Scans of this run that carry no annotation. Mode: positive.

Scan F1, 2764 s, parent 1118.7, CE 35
BEGIN PEAKS
528.4 20
722.8 100
748.7 27
863.7 50
877.6 21
942.6 18
962.5 55
969.8 62
971.5 23
987.6 41
1008.9 96
1023.7 27
1076.1 43
1091.6 85
END PEAKS

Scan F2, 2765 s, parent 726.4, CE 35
BEGIN PEAKS
208.8 5
311.2 7
418.4 5
525.4 6
527.1 6
585.2 10
608.6 86
609.5 100
625.9 6
679.0 10
681.3 5
707.6 30
708.8 17
716.6 10
END PEAKS

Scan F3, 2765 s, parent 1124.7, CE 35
BEGIN PEAKS
863.5 3
864.6 2
898.6 2
899.6 2
994.6 6
995.6 7
1037.6 3
1038.7 3
1065.7 100
1066.6 87
1095.6 4
1096.7 3
1105.7 25
1106.7 22
END PEAKS

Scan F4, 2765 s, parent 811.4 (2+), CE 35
BEGIN PEAKS
666.1 16
679.8 27
680.5 35
722.6 12
736.6 100
737.5 17
787.8 10
788.6 13
793.2 8
794.1 6
1065.6 7
1164.6 18
1165.5 12
1221.5 7
END PEAKS

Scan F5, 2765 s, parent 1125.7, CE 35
BEGIN PEAKS
864.5 3
865.6 2
994.7 2
995.6 7
996.7 7
1038.7 3
1039.7 3
1066.0 10
1066.7 99
1067.6 100
1096.8 3
1097.7 4
1106.7 24
1107.7 27
END PEAKS

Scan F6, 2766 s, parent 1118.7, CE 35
BEGIN PEAKS
501.6 65
606.3 35
629.3 38
654.2 34
685.8 27
799.3 56
876.6 38
910.7 100
913.5 93
1008.9 55
1058.9 55
1091.6 83
1100.8 53
1102.6 40
END PEAKS

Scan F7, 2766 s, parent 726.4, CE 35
BEGIN PEAKS
282.9 6
431.1 8
434.8 6
555.9 5
589.3 10
607.2 11
608.6 20
609.4 100
611.2 6
623.5 5
625.5 5
647.6 13
650.4 5
699.4 5
END PEAKS

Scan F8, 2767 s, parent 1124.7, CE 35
BEGIN PEAKS
863.6 2
864.6 1
898.5 2
994.6 8
995.6 6
1037.6 3
1038.7 4
1062.8 2
1065.7 100
1066.6 94
1095.6 4
1096.6 3
1105.7 22
1106.6 25
END PEAKS

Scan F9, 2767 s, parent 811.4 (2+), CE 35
BEGIN PEAKS
666.2 16
680.1 47
681.0 10
722.7 12
736.6 100
737.5 18
787.8 8
788.5 13
793.3 6
794.1 6
1065.5 7
1164.5 14
1165.6 11
1221.6 6
END PEAKS

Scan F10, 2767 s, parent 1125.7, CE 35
BEGIN PEAKS
865.4 1
900.6 1
950.5 1
995.7 5
996.6 6
1038.7 2
1039.7 4
1062.6 1
1066.5 61
1067.6 100
1096.8 3
1097.8 3
1106.7 11
1107.7 26
END PEAKS

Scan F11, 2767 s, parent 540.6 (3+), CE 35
BEGIN PEAKS
213.2 38
327.2 94
374.5 100
376.3 60
419.1 30
472.0 32
482.1 31
496.4 33
497.5 50
516.9 34
522.2 63
523.1 46
524.5 44
528.8 78
END PEAKS

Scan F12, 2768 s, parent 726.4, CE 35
BEGIN PEAKS
319.2 9
343.3 14
459.5 7
469.6 9
515.6 14
525.2 8
564.2 11
585.4 6
608.6 53
609.3 100
611.5 20
628.4 8
696.4 11
707.3 25
END PEAKS

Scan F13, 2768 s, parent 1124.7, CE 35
BEGIN PEAKS
863.6 3
864.6 2
898.6 2
899.7 1
994.6 7
995.7 5
1037.7 3
1038.6 3
1065.7 100
1066.6 83
1095.7 3
1096.7 3
1105.6 22
1106.6 21
END PEAKS

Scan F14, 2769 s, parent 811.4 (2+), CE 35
BEGIN PEAKS
666.5 10
680.2 50
681.0 16
722.8 13
728.0 8
736.7 100
737.5 30
788.3 23
789.0 8
793.9 7
1164.5 12
1165.6 18
1221.6 7
1222.6 7
END PEAKS

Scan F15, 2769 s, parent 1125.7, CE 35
BEGIN PEAKS
864.5 2
865.6 2
995.7 6
996.6 6
1038.7 3
1039.6 4
1062.8 2
1063.7 2
1066.6 83
1067.6 100
1096.7 2
1097.8 4
1106.6 19
1107.7 28
END PEAKS

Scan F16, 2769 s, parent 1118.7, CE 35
BEGIN PEAKS
445.4 8
452.4 17
672.2 16
733.9 9
784.7 21
833.5 15
877.4 10
890.7 25
908.3 14
1008.9 18
1075.8 16
1089.7 18
1091.6 100
1099.9 15
END PEAKS

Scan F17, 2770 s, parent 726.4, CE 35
BEGIN PEAKS
463.7 9
507.5 5
516.5 5
563.2 6
584.5 7
608.2 13
609.3 100
613.1 9
645.0 4
663.3 6
665.6 12
668.7 4
694.5 7
708.6 6
END PEAKS

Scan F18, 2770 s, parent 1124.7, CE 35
BEGIN PEAKS
863.5 2
864.5 2
898.5 2
899.6 2
994.6 7
995.7 7
1037.7 4
1038.7 3
1065.6 100
1066.6 97
1095.6 3
1096.6 4
1105.7 24
1106.7 24
END PEAKS

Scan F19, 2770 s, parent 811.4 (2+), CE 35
BEGIN PEAKS
666.1 12
680.1 45
681.1 7
722.6 10
736.6 100
737.4 19
788.2 16
793.4 5
794.1 6
1065.5 8
1164.6 14
1165.6 10
1221.6 6
1222.6 5
END PEAKS

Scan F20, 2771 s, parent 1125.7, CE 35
BEGIN PEAKS
864.5 2
865.5 2
900.6 2
995.7 6
996.7 6
1038.6 2
1039.6 4
1066.1 10
1066.8 70
1067.7 100
1096.7 2
1097.7 4
1106.6 14
1107.7 27
END PEAKS

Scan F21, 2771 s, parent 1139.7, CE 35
BEGIN PEAKS
914.6 2
1010.6 4
1053.7 3
1081.0 9
1081.6 100
1082.6 1
1111.6 3
1121.6 41
END PEAKS

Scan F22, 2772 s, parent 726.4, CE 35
BEGIN PEAKS
383.3 5
501.3 15
572.6 11
608.4 94
609.3 100
613.4 14
628.6 6
632.6 6
644.3 10
652.2 16
663.0 6
666.9 7
676.2 20
707.8 4
END PEAKS

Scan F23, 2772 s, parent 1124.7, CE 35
BEGIN PEAKS
863.4 2
864.6 2
898.6 2
994.6 7
995.6 8
1037.6 3
1038.7 4
1065.7 100
1066.6 88
1067.6 2
1095.6 4
1096.6 3
1105.6 22
1106.6 24
END PEAKS

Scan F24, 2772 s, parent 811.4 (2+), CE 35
BEGIN PEAKS
666.1 15
679.8 23
680.5 42
722.8 15
736.7 100
737.5 28
788.2 17
789.0 7
793.2 7
794.1 6
802.0 7
1164.6 12
1165.6 14
1221.6 6
END PEAKS

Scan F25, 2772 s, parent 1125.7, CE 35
BEGIN PEAKS
864.6 2
865.6 2
899.6 2
994.8 2
995.7 6
996.6 6
1038.8 3
1039.7 3
1066.6 100
1067.6 81
1096.7 4
1097.7 3
1106.6 22
1107.7 21
END PEAKS

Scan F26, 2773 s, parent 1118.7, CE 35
BEGIN PEAKS
459.6 13
677.3 17
733.4 9
797.5 21
835.9 11
849.8 17
906.7 23
932.9 12
937.8 14
945.5 11
1061.4 12
1090.5 60
1091.4 100
1100.7 22
END PEAKS

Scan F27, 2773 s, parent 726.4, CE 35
BEGIN PEAKS
463.4 4
524.5 8
592.3 7
608.2 56
609.4 100
627.4 8
640.3 5
667.6 16
684.8 20
685.6 4
690.2 3
698.9 5
707.5 8
708.7 38
END PEAKS

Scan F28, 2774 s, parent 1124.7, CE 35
BEGIN PEAKS
863.5 2
864.5 2
898.6 1
994.6 6
995.7 7
1037.6 3
1038.7 4
1062.6 2
1065.6 79
1066.6 100
1095.6 3
1096.7 4
1105.7 17
1106.7 25
END PEAKS

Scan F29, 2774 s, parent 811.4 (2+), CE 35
BEGIN PEAKS
666.1 12
680.1 53
681.1 7
722.7 14
736.6 100
737.5 21
788.2 19
793.2 5
793.8 6
1065.6 6
1164.5 14
1165.6 14
1221.5 5
1222.5 6
END PEAKS

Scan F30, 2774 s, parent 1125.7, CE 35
BEGIN PEAKS
864.6 2
865.6 2
994.9 2
995.6 5
996.6 5
1038.6 3
1039.6 4
1066.6 82
1067.6 100
1068.7 2
1096.7 3
1097.8 3
1106.7 18
1107.7 27
END PEAKS

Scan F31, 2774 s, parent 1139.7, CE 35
BEGIN PEAKS
914.5 1
1010.6 4
1053.6 3
1081.6 100
1082.7 2
1111.7 3
1121.6 36
END PEAKS

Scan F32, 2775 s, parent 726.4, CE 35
BEGIN PEAKS
470.6 7
515.3 9
522.7 5
541.6 7
552.6 6
568.8 4
578.1 6
593.5 7
608.3 40
609.2 100
650.8 6
655.4 5
689.5 5
707.7 15
END PEAKS

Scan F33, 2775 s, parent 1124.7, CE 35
BEGIN PEAKS
864.5 2
898.5 1
899.6 2
994.6 4
995.7 7
1037.6 1
1038.7 3
1062.8 2
1065.6 48
1066.6 100
1095.6 1
1096.7 3
1105.6 11
1106.7 25
END PEAKS

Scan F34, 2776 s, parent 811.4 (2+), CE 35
BEGIN PEAKS
666.1 13
680.1 48
681.0 10
722.7 13
736.6 100
737.4 18
788.2 21
793.5 7
801.8 5
1065.5 6
1164.6 15
1165.5 12
1221.6 6
1222.6 5
END PEAKS

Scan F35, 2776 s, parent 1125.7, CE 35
BEGIN PEAKS
864.5 3
865.6 2
882.6 2
995.7 7
996.7 6
1038.8 3
1039.8 3
1066.1 15
1066.7 75
1067.7 100
1096.7 3
1097.7 4
1106.7 22
1107.7 25
END PEAKS

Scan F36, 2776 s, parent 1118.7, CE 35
BEGIN PEAKS
670.5 18
680.0 16
738.3 19
740.4 17
809.3 25
816.6 13
976.1 16
1008.0 21
1075.7 29
1082.9 32
1086.7 19
1090.6 32
1091.8 100
1101.7 19
END PEAKS

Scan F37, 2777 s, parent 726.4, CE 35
BEGIN PEAKS
323.4 11
338.8 4
445.2 4
469.2 4
501.9 6
519.2 3
591.7 5
609.3 100
636.1 5
685.1 4
702.4 3
707.2 7
708.3 5
708.9 5
END PEAKS

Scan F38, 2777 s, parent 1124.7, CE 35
BEGIN PEAKS
863.5 3
864.6 2
898.6 2
994.5 8
995.6 7
1037.7 3
1038.7 4
1061.7 1
1065.6 99
1066.6 100
1095.6 4
1096.7 3
1105.7 23
1106.6 25
END PEAKS

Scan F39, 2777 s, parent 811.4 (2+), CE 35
BEGIN PEAKS
665.9 7
666.5 13
679.8 24
680.5 41
722.7 14
728.1 7
736.7 100
737.5 26
788.3 20
793.3 8
802.1 8
1065.5 7
1164.6 16
1165.5 15
END PEAKS

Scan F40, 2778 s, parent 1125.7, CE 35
BEGIN PEAKS
864.5 2
865.6 2
995.7 6
996.7 7
1038.7 3
1039.6 4
1063.6 2
1066.0 10
1066.7 61
1067.7 100
1096.8 3
1097.7 4
1106.6 14
1107.8 26
END PEAKS

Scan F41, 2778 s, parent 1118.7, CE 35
BEGIN PEAKS
501.6 43
602.4 38
606.5 74
669.3 30
749.1 41
878.3 48
948.7 73
962.4 96
976.5 48
994.7 87
1003.4 25
1008.8 100
1058.9 52
1075.6 39
END PEAKS

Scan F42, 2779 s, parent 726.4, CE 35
BEGIN PEAKS
315.1 10
318.9 5
440.2 6
514.5 4
597.4 10
604.8 4
608.3 26
609.3 100
645.3 4
657.7 5
658.9 6
682.3 8
707.6 12
708.3 11
END PEAKS

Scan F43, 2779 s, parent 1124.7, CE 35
BEGIN PEAKS
863.6 3
864.5 2
898.6 2
994.6 7
995.7 6
1037.7 3
1038.8 4
1062.7 2
1065.7 100
1066.7 92
1095.6 3
1096.7 4
1105.6 22
1106.6 23
END PEAKS

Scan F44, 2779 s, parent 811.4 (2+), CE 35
BEGIN PEAKS
666.6 15
680.1 80
680.9 20
722.7 17
736.3 73
736.9 100
737.5 29
788.2 34
793.8 13
1065.4 11
1164.5 26
1165.6 25
1221.6 11
1222.6 12
END PEAKS

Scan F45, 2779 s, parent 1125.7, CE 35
BEGIN PEAKS
864.4 2
865.4 2
995.5 5
996.7 7
1038.6 2
1039.7 4
1063.8 1
1066.6 51
1067.6 100
1068.5 1
1096.7 2
1097.7 4
1106.6 9
1107.8 26
END PEAKS

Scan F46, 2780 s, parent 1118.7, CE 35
BEGIN PEAKS
473.5 22
655.3 24
763.6 33
786.2 25
877.6 80
956.7 33
962.3 100
1007.9 26
1060.6 17
1074.1 16
1090.5 41
1092.0 94
1100.8 31
1101.7 27
END PEAKS

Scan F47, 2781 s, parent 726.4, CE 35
BEGIN PEAKS
209.1 4
295.1 6
408.4 5
519.4 7
544.6 5
579.1 5
584.6 4
596.4 4
608.2 37
609.4 100
613.5 6
692.3 6
707.3 12
708.4 7
END PEAKS

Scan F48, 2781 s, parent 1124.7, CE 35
BEGIN PEAKS
863.5 2
899.6 2
949.6 2
994.5 5
995.7 6
1037.6 3
1038.7 4
1061.7 2
1065.6 76
1066.6 100
1095.6 3
1096.6 4
1105.7 20
1106.7 24
END PEAKS

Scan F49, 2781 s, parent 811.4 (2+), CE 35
BEGIN PEAKS
665.8 6
666.6 8
680.1 49
681.0 11
722.7 14
736.6 100
737.5 19
788.1 21
793.2 7
1065.5 6
1164.5 15
1165.5 11
1221.6 7
1222.6 6
END PEAKS

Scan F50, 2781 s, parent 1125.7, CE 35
BEGIN PEAKS
864.6 2
900.6 2
995.7 8
996.6 6
1038.6 4
1039.7 3
1062.8 2
1066.1 20
1066.8 100
1067.7 85
1096.8 4
1097.7 3
1106.7 25
1107.7 27
END PEAKS

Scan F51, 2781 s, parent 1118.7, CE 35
BEGIN PEAKS
482.0 22
666.6 24
761.4 27
817.0 13
819.7 21
822.8 26
938.1 19
962.7 38
985.6 15
990.5 15
991.6 34
1082.6 58
1090.9 100
1092.0 40
END PEAKS

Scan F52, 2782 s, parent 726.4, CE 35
BEGIN PEAKS
239.4 7
255.4 8
368.4 16
376.3 6
465.6 10
472.4 14
528.9 11
563.7 9
597.5 8
608.1 50
609.4 100
681.0 6
685.3 7
708.3 24
END PEAKS

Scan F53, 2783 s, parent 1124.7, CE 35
BEGIN PEAKS
863.5 2
864.6 2
994.6 7
995.6 7
1037.6 2
1038.7 4
1062.8 2
1065.6 85
1066.6 100
1067.5 2
1095.7 2
1096.7 4
1105.7 19
1106.7 25
END PEAKS

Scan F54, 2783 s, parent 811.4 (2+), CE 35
BEGIN PEAKS
666.1 11
680.1 46
681.0 7
722.7 13
736.6 100
737.4 15
788.2 21
793.1 5
793.9 5
802.1 5
1065.5 8
1164.5 15
1165.6 11
1221.6 6
END PEAKS

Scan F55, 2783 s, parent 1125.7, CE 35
BEGIN PEAKS
864.6 1
865.6 2
899.7 2
995.6 6
996.6 6
1038.6 3
1039.6 3
1063.6 2
1066.6 83
1067.6 100
1096.6 3
1097.7 3
1106.6 18
1107.7 27
END PEAKS

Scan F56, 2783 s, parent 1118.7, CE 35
BEGIN PEAKS
718.4 31
722.6 49
748.0 48
767.7 50
877.6 24
916.5 43
962.0 57
962.8 43
991.7 100
1059.4 37
1061.6 28
1090.8 71
1091.9 33
1101.0 60
END PEAKS

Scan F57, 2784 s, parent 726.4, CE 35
BEGIN PEAKS
235.3 5
321.4 4
417.7 5
527.4 8
529.2 14
557.3 5
589.2 3
593.7 5
608.3 14
609.4 100
629.3 6
690.3 3
707.5 7
708.5 12
END PEAKS

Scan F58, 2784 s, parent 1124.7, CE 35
BEGIN PEAKS
863.5 3
864.5 2
898.5 2
994.6 8
995.7 6
1037.7 3
1038.7 3
1062.8 2
1065.7 100
1066.7 91
1095.6 4
1096.7 4
1105.6 23
1106.7 22
END PEAKS

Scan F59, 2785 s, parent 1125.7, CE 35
BEGIN PEAKS
864.5 3
899.5 2
995.6 7
996.6 3
1038.8 3
1039.7 2
1062.7 2
1066.1 16
1066.7 100
1067.6 45
1096.6 4
1097.8 2
1106.7 26
1107.7 12
END PEAKS

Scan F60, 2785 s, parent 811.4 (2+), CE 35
BEGIN PEAKS
665.9 7
666.6 8
680.1 54
681.0 11
722.7 13
727.8 6
736.6 100
737.4 28
788.2 22
793.7 10
1065.5 7
1164.5 14
1165.6 13
1221.6 7
END PEAKS

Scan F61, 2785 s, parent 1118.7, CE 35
BEGIN PEAKS
507.1 22
587.9 34
640.4 16
732.5 22
733.2 17
795.8 16
835.9 30
906.6 18
948.7 20
986.6 18
1058.5 16
1075.5 100
1090.8 30
1102.1 16
END PEAKS

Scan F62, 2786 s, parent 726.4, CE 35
BEGIN PEAKS
269.0 4
443.5 2
469.3 2
487.6 3
513.0 6
547.1 3
608.3 30
609.3 100
624.3 2
658.2 3
662.4 3
680.3 6
707.3 8
708.3 2
END PEAKS

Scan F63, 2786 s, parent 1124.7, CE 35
BEGIN PEAKS
863.5 2
864.5 2
881.4 2
994.6 5
995.6 7
1037.6 2
1038.7 3
1065.7 86
1066.7 100
1067.6 3
1095.6 3
1096.7 4
1105.7 19
1106.7 29
END PEAKS

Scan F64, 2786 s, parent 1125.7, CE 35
BEGIN PEAKS
864.5 2
899.7 1
995.0 2
995.7 7
996.7 5
1038.7 3
1039.7 3
1066.2 22
1066.8 100
1067.7 56
1096.7 3
1097.8 2
1106.6 25
1107.7 18
END PEAKS

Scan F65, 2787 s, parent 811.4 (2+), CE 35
BEGIN PEAKS
666.1 17
680.2 56
681.0 9
722.7 13
727.9 6
736.7 100
737.5 24
788.3 21
793.2 9
1065.5 8
1164.6 13
1165.5 13
1221.6 6
1222.6 6
END PEAKS

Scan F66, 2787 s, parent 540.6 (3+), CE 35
BEGIN PEAKS
277.2 44
326.0 43
327.1 71
327.9 29
409.6 35
427.3 33
467.2 35
479.2 40
485.4 42
513.5 37
522.3 61
523.2 100
580.4 27
808.5 33
END PEAKS

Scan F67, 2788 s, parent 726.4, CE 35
BEGIN PEAKS
437.3 3
469.2 9
486.5 5
529.4 3
535.2 5
540.6 7
608.6 33
609.4 100
613.4 6
619.5 9
658.3 3
682.0 3
694.7 6
707.9 10
END PEAKS

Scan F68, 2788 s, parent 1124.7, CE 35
BEGIN PEAKS
863.4 3
864.6 2
898.6 2
948.7 2
994.5 7
995.6 6
1037.7 3
1038.7 4
1065.7 89
1066.6 100
1095.6 4
1096.6 4
1105.7 20
1106.6 26
END PEAKS

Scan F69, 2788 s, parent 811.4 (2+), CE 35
BEGIN PEAKS
666.2 18
680.1 65
681.0 12
722.5 12
736.4 75
737.0 100
788.1 22
789.0 8
793.6 8
801.7 10
1065.5 10
1164.5 23
1165.5 19
1221.6 8
END PEAKS

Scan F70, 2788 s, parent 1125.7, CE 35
BEGIN PEAKS
864.6 2
865.5 2
899.6 2
995.5 7
996.6 5
1038.6 3
1039.5 3
1063.8 1
1066.6 94
1067.6 100
1096.6 4
1097.8 4
1106.6 18
1107.7 26
END PEAKS

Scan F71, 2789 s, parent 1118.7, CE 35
BEGIN PEAKS
796.5 24
881.7 37
894.7 61
962.8 76
985.7 21
1005.8 61
1008.6 35
1018.7 21
1022.1 26
1062.9 25
1074.0 49
1075.9 100
1089.7 66
1091.9 100
END PEAKS

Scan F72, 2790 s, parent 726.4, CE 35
BEGIN PEAKS
311.7 8
401.1 5
518.5 11
526.4 7
548.4 9
598.5 7
606.1 6
608.5 64
609.4 100
627.0 11
668.2 11
681.1 6
689.3 6
708.4 14
END PEAKS

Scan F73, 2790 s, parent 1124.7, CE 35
BEGIN PEAKS
863.6 2
864.5 2
949.7 1
994.6 6
995.5 6
1037.6 3
1038.6 4
1062.8 2
1065.6 70
1066.6 100
1095.7 2
1096.8 4
1105.6 16
1106.7 24
END PEAKS

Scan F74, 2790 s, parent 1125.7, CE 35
BEGIN PEAKS
865.5 2
950.7 2
995.8 6
996.7 6
1038.6 3
1039.6 3
1062.7 2
1063.7 2
1066.6 84
1067.7 100
1096.7 2
1097.7 3
1106.6 15
1107.7 27
END PEAKS

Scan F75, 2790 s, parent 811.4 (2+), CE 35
BEGIN PEAKS
666.1 14
680.1 45
681.0 10
722.8 12
728.1 7
736.7 100
737.4 18
788.2 18
788.9 6
1065.5 7
1066.5 5
1164.5 14
1165.6 13
1222.5 6
END PEAKS

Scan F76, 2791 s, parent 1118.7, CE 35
BEGIN PEAKS
654.7 21
721.5 22
783.5 39
877.5 61
880.3 27
910.5 34
948.4 39
962.8 79
971.7 77
994.8 41
1005.1 38
1063.9 91
1075.8 35
1091.5 100
END PEAKS

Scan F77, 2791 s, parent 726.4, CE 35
BEGIN PEAKS
248.1 8
318.0 7
383.4 7
401.4 14
450.7 6
495.3 6
608.6 35
609.4 100
611.1 6
612.7 6
666.7 10
682.5 10
707.9 9
708.8 14
END PEAKS

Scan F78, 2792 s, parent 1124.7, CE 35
BEGIN PEAKS
863.5 2
864.5 2
898.5 2
994.6 8
995.8 6
1037.6 3
1038.7 4
1062.7 1
1065.7 100
1066.6 87
1095.6 4
1096.7 2
1105.7 23
1106.7 22
END PEAKS

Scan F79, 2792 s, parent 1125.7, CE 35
BEGIN PEAKS
864.5 3
865.5 2
899.6 2
995.6 8
996.7 6
1038.8 4
1039.8 3
1065.9 13
1066.7 100
1067.6 93
1096.5 4
1097.7 4
1106.6 26
1107.7 25
END PEAKS

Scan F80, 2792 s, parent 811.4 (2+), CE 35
BEGIN PEAKS
665.8 6
666.6 9
679.8 22
680.5 33
722.6 12
736.6 100
737.5 15
788.2 17
793.3 6
794.1 5
1065.5 6
1164.6 16
1165.6 11
1221.5 6
END PEAKS

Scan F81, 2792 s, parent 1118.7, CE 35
BEGIN PEAKS
623.4 24
676.5 27
752.6 70
833.8 30
863.8 35
917.3 30
942.5 21
956.1 49
966.5 24
1008.9 61
1013.6 27
1035.3 29
1060.8 32
1091.7 100
END PEAKS

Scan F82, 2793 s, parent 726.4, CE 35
BEGIN PEAKS
316.7 4
426.6 3
449.5 4
453.4 4
515.2 4
561.4 3
604.8 5
607.3 9
608.7 48
609.4 100
615.5 5
707.1 5
708.4 5
709.5 3
END PEAKS

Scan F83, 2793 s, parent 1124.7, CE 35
BEGIN PEAKS
863.5 3
864.6 1
898.6 2
994.6 8
995.7 5
1037.6 4
1038.8 3
1061.7 2
1065.6 100
1066.6 83
1095.7 4
1096.8 2
1105.7 25
1106.6 20
END PEAKS

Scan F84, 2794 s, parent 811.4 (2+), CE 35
BEGIN PEAKS
666.1 12
679.8 24
680.5 53
722.7 15
736.4 54
737.0 100
787.8 10
788.6 21
793.9 13
1066.5 9
1164.5 20
1165.6 17
1221.6 8
1222.7 11
END PEAKS

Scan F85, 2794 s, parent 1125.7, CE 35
BEGIN PEAKS
864.6 2
865.6 1
899.6 2
995.7 7
996.6 4
1038.6 4
1039.6 3
1062.8 1
1066.6 100
1067.6 69
1096.6 2
1097.7 2
1106.7 21
1107.7 18
END PEAKS

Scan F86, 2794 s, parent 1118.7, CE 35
BEGIN PEAKS
588.3 33
780.3 30
795.7 44
830.8 28
863.4 42
865.5 26
877.5 100
895.7 27
910.3 52
990.6 32
1008.6 92
1072.8 31
1091.0 51
1091.9 74
END PEAKS

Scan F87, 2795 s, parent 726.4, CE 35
BEGIN PEAKS
289.3 5
362.5 5
365.0 7
381.6 16
473.0 5
515.5 4
608.3 27
609.2 100
657.2 6
685.3 10
697.1 5
698.8 7
707.4 7
708.9 10
END PEAKS

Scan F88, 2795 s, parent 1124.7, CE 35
BEGIN PEAKS
863.6 3
864.6 2
898.5 2
994.6 8
995.6 7
1037.6 2
1038.6 3
1061.7 1
1065.7 100
1066.6 83
1095.7 3
1096.8 3
1105.7 22
1106.7 23
END PEAKS

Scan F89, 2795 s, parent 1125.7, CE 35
BEGIN PEAKS
864.5 2
865.6 2
899.5 2
995.5 5
996.6 7
1038.4 1
1039.6 4
1063.8 2
1066.6 57
1067.6 100
1096.7 1
1097.8 4
1106.7 11
1107.7 24
END PEAKS

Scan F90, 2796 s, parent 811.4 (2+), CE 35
BEGIN PEAKS
666.0 10
680.1 48
680.9 8
722.6 12
727.9 6
736.6 100
737.5 18
788.5 15
793.2 8
1065.5 6
1066.5 5
1164.6 13
1165.6 11
1221.6 6
END PEAKS

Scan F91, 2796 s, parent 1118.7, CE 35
BEGIN PEAKS
488.1 10
520.4 27
670.3 38
877.4 39
893.7 9
910.2 39
947.2 30
948.6 14
952.9 14
970.9 14
1074.7 9
1089.7 19
1090.7 33
1091.8 100
END PEAKS
